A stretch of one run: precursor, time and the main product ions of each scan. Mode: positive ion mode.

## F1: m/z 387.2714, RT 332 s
99.0466 12
119.0425 11
121.0991 9
136.9198 8
175.0869 5
190.9572 9
212.0699 11
217.0515 7
222.0908 8
223.1190 9
231.1095 8
256.2541 8
274.0577 7
277.1014 7
278.1455 7
321.1619 14
326.1649 12
327.1357 18
327.1888 6
328.1411 18
328.9932 7
342.1374 4
343.1778 8
344.1186 8
347.0226 10
367.1699 3
367.3315 5
385.2156 4
387.2699 100

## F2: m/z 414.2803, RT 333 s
105.0680 6
159.0738 6
172.1216 3
177.0915 4
178.0783 8
180.0884 6
181.1021 4
204.8866 3
209.1339 8
210.1135 3
222.1066 3
237.0803 3
237.1264 100
238.1265 14
239.1314 5
315.0993 4
315.1721 57
316.1841 14
372.2159 3
412.3266 5

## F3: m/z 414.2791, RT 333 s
105.0715 10
191.0855 3
209.1418 4
237.1273 100
238.1322 19
315.1743 53
316.1767 13

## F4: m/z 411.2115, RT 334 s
105.0659 5
149.0961 4
159.0815 4
160.9982 3
169.0143 3
193.1429 4
194.0967 3
208.0832 4
209.1369 8
213.1236 6
220.0399 4
220.0693 8
237.1246 100
257.1505 6
279.9677 4
299.1753 3
315.1739 42
326.2443 9
327.2561 6
408.3210 4
409.3299 4

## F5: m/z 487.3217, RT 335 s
110.0691 68
117.0585 82
160.0142 63
164.0349 60
166.0574 67
166.0916 46
167.9934 72
200.0380 48
211.0155 41
212.0899 59
222.0733 39
223.0983 71
238.1806 49
249.1098 62
265.0351 49
284.0079 52
293.8081 43
312.7915 27
320.1939 50
325.1260 100
352.1073 35
369.0061 40
370.1925 32
391.0563 28
403.0988 59
407.1016 46
421.0584 67
422.2003 41
426.2270 45
445.2685 52
449.3224 53
450.2125 40

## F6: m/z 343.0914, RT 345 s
101.0040 5
112.0746 5
114.0552 5
119.0504 6
126.0016 4
130.9969 3
136.0244 6
148.0140 5
152.0110 4
161.0124 5
165.9776 19
166.9849 3
167.9695 5
204.0683 4
206.0177 5
211.0373 3
219.9928 4
228.0303 4
228.1891 4
229.0415 8
232.9968 3
234.0018 15
239.0927 7
243.0004 4
243.1282 4
261.0125 100
262.0166 31
263.0112 18
317.1349 4
321.0565 5
329.0800 4
341.2014 4
343.0885 5

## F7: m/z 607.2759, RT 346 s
128.9874 35
133.0953 24
134.0505 31
145.0080 31
177.1057 45
187.0744 32
189.0815 34
196.1694 32
199.1698 25
200.0733 42
254.0325 50
255.1178 32
270.0492 31
298.9966 27
303.1515 36
304.1196 67
305.1205 30
311.1245 26
325.1210 30
325.1534 100
326.1519 62
327.1615 53
334.1846 34
341.2167 31
393.2035 31
401.2807 25
403.2014 36
405.1776 43
427.1199 34
452.2232 54
479.2570 31
484.2218 35
486.9805 35
531.0586 27
538.7894 44
605.3221 34

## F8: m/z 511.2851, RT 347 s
144.0447 2
151.0909 2
152.0592 3
170.9584 2
194.8753 2
199.1758 3
205.0277 2
207.0037 3
210.8305 2
226.0222 2
229.1480 3
247.2052 2
265.1544 2
268.3064 2
269.1537 3
279.1659 2
283.1714 3
287.1214 4
299.1871 2
301.0823 3
307.2755 3
325.1494 2
332.1512 2
346.1100 2
351.2148 3
393.1622 3
397.2595 2
410.2485 2
411.1917 3
428.1682 2
429.2457 2
435.2257 2
445.7918 2
452.2577 2
454.1691 2
511.2893 100

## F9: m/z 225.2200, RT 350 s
97.9504 8
99.0733 5
104.0516 8
106.0561 38
107.0648 9
108.0721 6
132.0421 100
143.0861 10
144.1165 6
144.1387 14
148.0271 7
149.0729 7
150.0520 5
150.0861 7
151.0871 4
162.0866 11
171.0485 7
176.0997 7
177.1217 9
180.0746 7
187.0247 5
197.0716 8
197.1360 4
209.0249 3
211.1185 7

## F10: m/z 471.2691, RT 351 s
156.0937 2
160.9823 4
162.0491 3
179.0330 4
181.0928 3
192.9670 3
198.0508 3
199.1228 2
207.9331 3
219.1291 4
254.9536 4
257.1225 3
275.0576 2
288.0599 3
310.8156 2
323.2500 5
325.2047 7
331.1122 3
336.1340 3
346.1865 4
348.0453 3
353.0112 3
353.1315 3
354.1578 3
368.2678 2
371.1138 3
371.1467 3
371.1925 4
372.1589 13
372.1820 12
373.1532 6
377.1512 3
392.1503 3
428.1736 4
432.0775 2
471.2664 100

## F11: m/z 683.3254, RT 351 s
133.1024 100
142.9320 51
156.0854 44
168.1008 62
182.1138 47
187.1140 52
228.0816 38
233.1468 54
256.1394 49
278.1491 63
297.2172 43
312.2096 40
320.9925 55
321.1109 65
325.1644 36
334.1590 47
340.1005 43
340.1996 37
345.2155 45
369.1773 44
374.0662 58
376.1114 47
380.9765 57
388.2141 62
407.1598 41
467.0795 44
472.1116 40
491.7338 67
505.0725 42
532.2094 56
550.2190 42
563.8815 43
637.4275 44
641.3840 64
681.2749 37
681.4204 40

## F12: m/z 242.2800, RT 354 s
209.1118 10
210.9856 10
230.2807 13
242.2820 100

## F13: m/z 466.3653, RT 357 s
100.1128 8
191.1386 14
192.1442 4
205.0470 4
266.9406 3
367.2610 100
368.2679 21
369.2681 4
411.1743 3

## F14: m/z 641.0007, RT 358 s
100.0554 43
103.0355 52
134.0794 37
151.0505 36
161.1030 35
163.0464 40
221.1004 23
237.0817 34
282.1001 30
295.2252 22
319.1820 23
349.1915 27
359.1620 28
367.1561 25
369.1598 32
371.1790 45
375.1747 22
393.1594 27
422.3110 21
428.2301 73
429.2039 56
429.2442 33
459.3051 26
472.0992 25
569.9528 35
574.1535 27
574.3211 43
582.9448 24
595.4109 27
596.6281 28
602.0272 59
603.1064 22
604.8306 31
639.2705 30
639.3177 100
639.3940 30

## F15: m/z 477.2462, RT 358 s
105.0793 12
140.0500 11
142.9282 18
156.0953 14
168.1083 11
168.8599 15
174.1220 19
177.0984 15
178.9487 22
207.1482 18
222.1115 10
225.1647 14
231.0709 12
234.0717 12
243.1636 15
267.1003 13
269.1897 21
269.2586 11
297.2322 13
306.2022 15
307.1519 12
313.2707 13
325.0642 13
331.1946 17
371.2827 14
377.2229 13
381.1142 14
387.1413 15
393.0654 10
393.1535 15
397.1671 70
398.1841 21
413.1537 10
437.2590 15
453.1438 15
477.2451 100

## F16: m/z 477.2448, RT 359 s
125.0583 12
157.0449 12
171.0107 11
208.1185 15
261.1484 15
265.0436 9
268.2270 14
269.0658 11
277.0749 12
278.2083 10
311.1044 19
331.2063 11
347.1828 15
349.2071 23
353.2508 7
359.1719 19
362.7411 17
362.7719 12
373.2856 13
377.3063 11
389.1900 12
397.1887 100
398.2041 20
411.2262 14
412.8950 7
413.1808 10
415.3064 14
420.2872 9
422.1069 6
436.0717 19
457.2586 13
458.3027 15
461.1688 12

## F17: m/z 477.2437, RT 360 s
131.0849 5
145.0987 7
151.0194 7
168.0003 6
179.9991 8
192.1022 7
223.0762 7
229.0769 7
265.1688 6
287.0547 4
287.1008 6
288.0258 5
308.2254 5
309.2030 5
313.2029 9
330.1857 9
331.2128 8
332.2272 5
346.3414 4
353.1870 5
378.1506 5
380.2076 5
393.1708 5
397.1829 23
398.1875 11
411.1137 6
411.1648 8
415.1717 6
415.6680 6
420.3059 9
421.2984 7
434.3263 5
442.2603 6
465.0213 4
475.2963 5
477.2454 100

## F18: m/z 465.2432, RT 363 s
143.9170 2
144.0301 2
166.9772 2
173.9587 2
179.0585 4
179.1160 2
184.0742 2
193.1082 2
195.0569 3
202.8694 3
205.0858 2
205.1205 3
226.9597 2
253.0470 2
265.1435 2
280.0936 4
295.3158 2
296.0881 2
298.1245 3
320.9999 2
341.2732 2
349.1554 2
358.8064 3
366.2448 2
367.0144 2
367.2630 2
368.2580 2
389.0207 2
395.3815 2
419.1431 3
421.2645 2
424.1349 2
430.4235 3
435.1237 2
463.3345 3
465.2456 100

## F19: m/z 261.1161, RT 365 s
121.0707 15
124.0243 6
145.0451 10
151.0320 100
152.0079 8
152.0566 9
153.0237 6
162.0294 9
163.0076 13
165.9775 7
166.8953 7
166.9801 7
166.9953 6
175.0706 9
179.0245 77
180.0054 7
180.0209 12
182.2080 4
189.0878 9
193.1204 7
201.1553 9
230.9934 6
246.0010 4
254.0059 4

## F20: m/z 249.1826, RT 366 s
136.0129 5
137.0590 13
138.0558 6
146.0083 6
159.0756 4
164.0851 4
166.8621 3
167.9877 5
175.1072 10
193.1225 100
194.1299 12
194.1916 5
202.0649 4
206.0927 4
209.1255 3
233.0423 4
247.1308 4

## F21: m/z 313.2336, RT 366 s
97.9885 9
109.0929 17
115.0267 8
143.0636 11
144.9927 9
147.0544 16
147.0757 14
183.1228 18
189.1196 12
195.1363 12
208.0558 10
208.0797 7
222.1061 10
224.0999 17
239.1396 11
265.1553 20
266.0703 14
267.0890 14
268.2530 16
286.1273 11
294.9292 21
295.0750 100
296.0028 15
296.0829 58
297.0775 18
298.2955 8
313.2340 65

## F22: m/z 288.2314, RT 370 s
121.0159 8
129.0679 13
130.0649 8
143.0723 6
147.0766 100
147.1568 5
148.0743 6
156.0606 5
169.0798 5
171.0247 5
171.1115 6
172.1138 11
175.0206 7
177.0472 7
188.8270 8
189.1256 39
198.1279 4
206.1478 5
243.1190 7
246.1803 5
267.1077 6
269.1694 7
272.0955 5
276.1686 7

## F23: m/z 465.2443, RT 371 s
99.0435 4
119.0721 4
150.9990 2
151.0911 4
156.9258 3
191.1432 3
195.0241 4
198.9644 5
224.1050 3
238.1490 3
245.0102 4
258.2068 2
264.1678 2
268.2137 3
270.0982 4
276.1498 5
299.0612 2
301.2027 4
301.2386 3
303.9899 4
311.0877 2
319.0205 2
333.1584 2
354.0666 2
355.0671 3
385.2474 3
385.2918 18
386.2986 3
386.3507 6
387.3254 3
403.1833 3
414.7972 4
422.0832 4
434.2467 3
457.2546 3
465.2411 100

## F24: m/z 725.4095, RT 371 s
144.0737 4
166.0883 3
177.9500 3
188.0953 3
195.9557 3
197.1708 2
215.0664 3
265.1649 2
286.1296 2
302.2101 4
303.1345 2
318.8864 2
324.8296 2
333.2794 2
338.1029 2
342.0548 2
344.0587 2
369.0935 3
369.1685 3
381.1253 2
405.2093 2
406.2234 2
407.1624 2
408.2191 3
411.1154 2
432.0007 3
486.1507 2
486.9849 3
497.2836 2
527.0388 2
535.6052 3
573.2933 2
643.9934 2
644.3588 2
702.4072 4
725.4072 100

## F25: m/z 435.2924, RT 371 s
101.1005 12
111.0376 29
113.0588 15
122.9770 11
137.0517 10
139.0834 9
142.9437 9
145.1081 10
155.0694 100
156.0621 14
157.0810 28
159.1163 8
163.1312 10
167.9826 8
173.0833 10
175.1274 9
190.1189 7
191.0900 8
217.1068 13
218.9794 8
235.1009 11
245.2098 7
255.1414 8
261.1223 12
269.0513 8
275.0452 10
275.1321 9
287.1513 8
299.1328 12
307.2111 7
317.1733 7
329.1471 7
371.1970 7
411.0055 11
413.0075 8
429.0070 8

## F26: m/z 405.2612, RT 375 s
147.0143 40
160.0615 79
175.0110 94
176.0082 63
219.9452 66
229.9532 37
233.0620 74
241.1909 60
267.1896 58
275.2444 65
281.1861 54
283.1943 47
292.1313 54
293.0495 95
293.1349 100
294.9873 35
317.0334 43
319.1863 23
319.3511 72
342.1494 76
349.0755 44
349.0967 59
383.1752 20
385.2047 36

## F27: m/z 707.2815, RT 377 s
119.0467 5
133.0819 8
135.0809 5
136.1114 6
157.1022 6
179.0859 4
184.0350 6
185.1264 5
194.1160 5
199.1514 4
218.0617 5
221.0392 7
248.1120 23
303.1065 7
323.6511 4
328.2569 4
350.3351 6
365.1279 100
366.1442 28
410.2061 5
413.1371 5
468.2269 4
476.2659 9
476.7553 5
479.2590 7
480.2625 4
506.9875 6
510.4384 5
531.2049 5
542.3143 4
591.1271 4
602.0443 4
630.8681 4
645.0734 5
675.1063 5
697.9357 5

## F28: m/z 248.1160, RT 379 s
111.0417 5
120.9932 10
123.0102 30
141.0158 11
151.0138 12
155.0439 6
157.0498 22
157.0733 19
159.0352 12
167.0010 78
169.0103 9
175.0270 11
175.0558 9
177.0329 12
185.0102 71
186.0153 22
187.0108 8
189.0168 10
191.0608 6
193.0232 8
193.1311 7
202.9191 7
203.0212 100
207.0164 13
209.1249 8
219.1238 7
221.0323 52
232.0936 12
237.1433 5
239.0271 7
246.1324 9

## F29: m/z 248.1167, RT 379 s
112.0558 19
127.0067 21
130.0781 15
137.0856 8
138.9818 21
141.0258 49
141.0643 9
157.0570 31
159.0308 21
166.9988 41
169.0096 15
170.9972 12
175.0669 16
185.0111 100
193.1259 20
203.0225 94
203.1716 18
204.0113 12
204.0338 10
211.1014 15
220.1118 24
221.0378 28
223.0382 20

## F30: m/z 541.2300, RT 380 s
131.0864 18
133.0979 19
135.0998 18
171.0412 16
174.0479 14
181.1478 18
185.0083 24
203.0196 19
205.1209 15
219.1048 17
233.1306 16
249.0733 19
250.2716 14
267.0806 30
284.1321 23
285.0999 54
286.1165 26
287.1511 25
291.0988 21
303.1247 33
368.1135 15
376.0475 15
378.1942 21
379.1986 17
385.1961 23
395.1679 17
406.0392 15
413.1574 38
421.1414 16
479.2731 67
480.2674 30
481.2959 23
495.2351 100
496.2319 49
539.2151 16
539.2595 18

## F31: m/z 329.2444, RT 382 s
99.0746 20
120.1198 14
137.0004 17
142.1258 10
145.1091 15
152.0354 16
159.0573 11
160.1011 19
176.1261 9
183.0727 17
187.2144 20
221.9923 11
225.1169 5
235.2223 14
245.9060 9
268.2679 15
269.2368 15
296.3002 11
309.2072 6
319.1728 16
329.2439 100

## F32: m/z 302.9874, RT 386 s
135.0107 5
145.0642 10
146.0658 5
165.9760 43
166.9817 7
167.9710 10
168.9786 4
183.9935 4
195.1158 4
212.2301 5
223.1088 10
224.1195 5
240.2369 4
241.2381 3
263.0733 4
267.9965 4
300.9396 6
300.9899 100
301.1395 7
301.2081 4
302.9899 21

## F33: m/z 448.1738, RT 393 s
180.0667 3
404.1858 100
405.1887 17
406.1859 5
448.1736 14

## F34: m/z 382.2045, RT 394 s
107.0871 3
109.0661 5
118.8667 4
119.0625 16
155.0145 59
156.0152 6
157.0161 6
163.1127 3
175.1146 5
179.0730 3
180.0759 4
186.0468 3
189.1228 3
191.1406 100
192.1450 21
210.0556 4
222.0891 4
312.1297 3
359.1429 5
377.1322 4
382.2098 5

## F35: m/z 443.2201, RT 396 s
97.9575 6
99.0872 8
100.0224 8
100.0458 8
119.0435 11
119.0630 8
119.0788 6
121.0464 8
147.0810 6
155.0116 100
156.0219 12
156.9887 6
159.0758 6
165.9731 6
167.9966 6
172.0367 7
172.9350 8
181.1250 7
191.1267 6
209.9953 6
210.0552 24
226.0673 6
228.0609 16
253.1312 6
256.0499 7
256.0689 7
264.0288 7
271.9930 8
272.0516 44
276.1422 6
277.1937 7
289.9525 6
293.0366 8
368.2662 7
382.2030 20
437.0565 7

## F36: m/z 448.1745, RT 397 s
404.1795 50
405.1805 12
406.1921 4
448.1705 100

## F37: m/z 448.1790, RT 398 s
179.0202 3
232.0356 5
404.1921 70
405.1959 22
406.1981 7
448.1814 100

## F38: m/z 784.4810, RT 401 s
232.0398 3
236.0864 4
362.2350 4
404.1832 26
405.1882 11
421.1935 3
427.2114 5
448.1758 100
449.1871 24
450.1728 6

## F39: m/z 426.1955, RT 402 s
100.0360 6
119.0575 30
137.0670 3
142.9397 4
155.0142 100
156.0167 8
157.0143 4
163.1093 3
174.1418 3
184.0387 10
191.0291 3
198.0562 4
210.0229 3
210.0537 18
228.0672 5
239.1304 3
259.0327 4
272.0553 20
272.1296 3
293.1525 4
344.1006 3
375.1952 3
382.1999 8
383.2214 5
393.1934 3

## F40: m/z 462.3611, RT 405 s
107.0893 9
116.0682 37
117.1485 8
118.0917 12
119.0845 9
121.0904 9
136.1290 10
137.0592 100
137.0904 8
138.0581 13
145.0951 9
151.0800 16
168.0005 14
173.0707 7
196.0727 12
219.1070 8
220.0166 7
223.1331 11
231.2181 8
233.0131 10
259.1879 8
274.8836 7
277.2128 12
290.2278 7
292.0274 10
293.1920 8
311.0893 10
345.2515 7
347.2902 16
364.0371 10
385.2925 8
394.2041 7
411.2176 8
418.2205 9
426.1985 7
442.1868 11

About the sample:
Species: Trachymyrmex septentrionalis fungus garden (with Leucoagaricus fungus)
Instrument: maXis
Method: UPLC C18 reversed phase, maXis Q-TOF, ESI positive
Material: fungus garden
Health: healthy
Extract: dichloromethane-methanol 2:1
Latitude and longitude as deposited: 34.39 N, 79.00 W
Setting: North Carolina (colony collection site)
Data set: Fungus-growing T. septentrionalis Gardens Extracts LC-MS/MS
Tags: Trachymyrmex septentrionalis
